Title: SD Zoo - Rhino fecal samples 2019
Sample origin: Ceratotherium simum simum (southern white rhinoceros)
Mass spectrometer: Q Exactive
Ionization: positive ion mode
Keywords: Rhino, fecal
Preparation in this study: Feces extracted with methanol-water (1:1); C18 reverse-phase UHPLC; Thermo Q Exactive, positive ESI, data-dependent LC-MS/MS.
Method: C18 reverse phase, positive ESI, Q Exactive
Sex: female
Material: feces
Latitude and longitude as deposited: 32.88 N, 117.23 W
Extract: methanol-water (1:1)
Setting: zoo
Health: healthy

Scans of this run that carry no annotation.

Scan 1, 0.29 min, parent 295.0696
80.9481 15
96.9219 20
104.1069 17
112.8958 19
155.0105 14
162.0502 9
179.0219 8
196.8784 7
236.9935 7
295.0691 100

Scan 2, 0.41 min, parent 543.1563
159.0279 100
174.0397 7
275.0751 14
291.0703 14

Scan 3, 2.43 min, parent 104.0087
58.0657 4
60.9870 13
78.9973 25
84.9600 5
97.0077 100
99.0035 7

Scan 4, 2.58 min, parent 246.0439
187.0072 4
205.0175 28
223.0281 100
241.0385 36

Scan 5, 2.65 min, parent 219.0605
51.0789 5
130.0976 6
175.0744 13
182.1535 6
201.0519 8
201.9946 5
209.0769 12
219.0608 100

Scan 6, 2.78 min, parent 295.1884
59.9983 5
121.0101 7
239.1254 7
255.1534 7
278.1757 12
295.1890 100

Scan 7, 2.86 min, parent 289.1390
62.9822 14
90.9769 17
105.0700 7
163.1493 6
289.1394 100

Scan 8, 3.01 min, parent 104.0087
58.0657 4
60.9870 13
78.9973 24
84.9600 4
97.0077 100
99.0035 7

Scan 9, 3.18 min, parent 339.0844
209.0780 7
339.0841 100

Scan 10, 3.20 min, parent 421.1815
189.1123 8
233.0765 100
244.9547 8
250.2559 7
251.0881 13
337.1588 9
362.8607 8
383.1650 66
389.9642 10
401.1771 33

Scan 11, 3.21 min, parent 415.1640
171.0331 3
209.0487 4
227.0592 33
245.0699 100
246.0736 5
263.0805 45
264.0842 2
415.1643 23

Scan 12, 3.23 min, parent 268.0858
107.0492 8
171.0326 7
189.0429 4
209.0486 11
227.0593 53
228.0627 4
245.0699 100
246.0735 4
249.0916 2
263.0807 40

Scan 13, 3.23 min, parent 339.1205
51.0605 1
339.1210 100

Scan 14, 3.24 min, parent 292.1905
195.8702 5
230.1548 5
245.0689 6
247.0760 16
265.0867 14
292.1908 100

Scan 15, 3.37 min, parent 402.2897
104.0709 8
219.9603 7
402.2910 100

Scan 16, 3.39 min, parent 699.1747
235.8001 4
249.0437 11
319.2542 4
325.0751 40
343.0860 41
361.0973 4
369.0648 100
370.0690 13
387.0757 93
388.0789 7

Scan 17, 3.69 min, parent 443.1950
90.9713 4
102.9083 4
118.0863 10
177.0552 8
241.0743 39
243.0583 4
259.0854 100
260.0895 8
277.0962 64
443.1944 31

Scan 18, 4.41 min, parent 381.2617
145.1011 3
249.7559 3
293.2091 4
341.1693 3
381.2640 100

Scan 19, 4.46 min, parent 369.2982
217.9274 4
309.1316 8
369.2990 100

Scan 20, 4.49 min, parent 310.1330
81.0704 5
213.0799 11
231.0909 6
239.0961 8
251.0956 9
257.1056 6
269.1065 44
287.1172 100
305.1279 80
306.1314 5

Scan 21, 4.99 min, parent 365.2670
69.9707 2
125.0923 2
126.1437 2
163.0740 2
211.0577 3
365.2673 100

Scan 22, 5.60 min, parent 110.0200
55.0547 3
67.0546 9
72.9374 3
77.9990 14
81.0701 4
87.0042 100
88.0045 5
90.9479 3
96.0094 7
97.0103 3

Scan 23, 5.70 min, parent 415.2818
119.0858 42
161.1982 3
303.9144 3
354.8037 3
366.0970 3
399.2299 3
415.2824 100

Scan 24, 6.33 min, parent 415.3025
70.6117 6
89.6319 6
115.0368 39
119.0856 16
119.3333 7
149.4020 7
173.3852 8
278.5158 6
298.5714 7
415.3037 100

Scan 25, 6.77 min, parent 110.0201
67.0547 8
72.9374 3
77.9990 13
79.0546 2
81.0701 4
87.0042 100
88.0043 7
90.9477 2
96.0093 10
97.0096 3

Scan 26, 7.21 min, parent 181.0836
56.9654 12
98.9615 8
102.8727 5
116.0021 9
116.9720 100
123.0414 9
123.0806 10
139.9878 27
140.0681 11
181.0849 9

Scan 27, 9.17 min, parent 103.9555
58.0657 6
62.9295 100
103.9559 6

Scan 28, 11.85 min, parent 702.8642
51.0714 4
79.9386 4
90.9768 49
158.9644 52
226.9518 100
362.9265 13
423.3954 5
518.4226 5
584.2066 5
592.6075 5
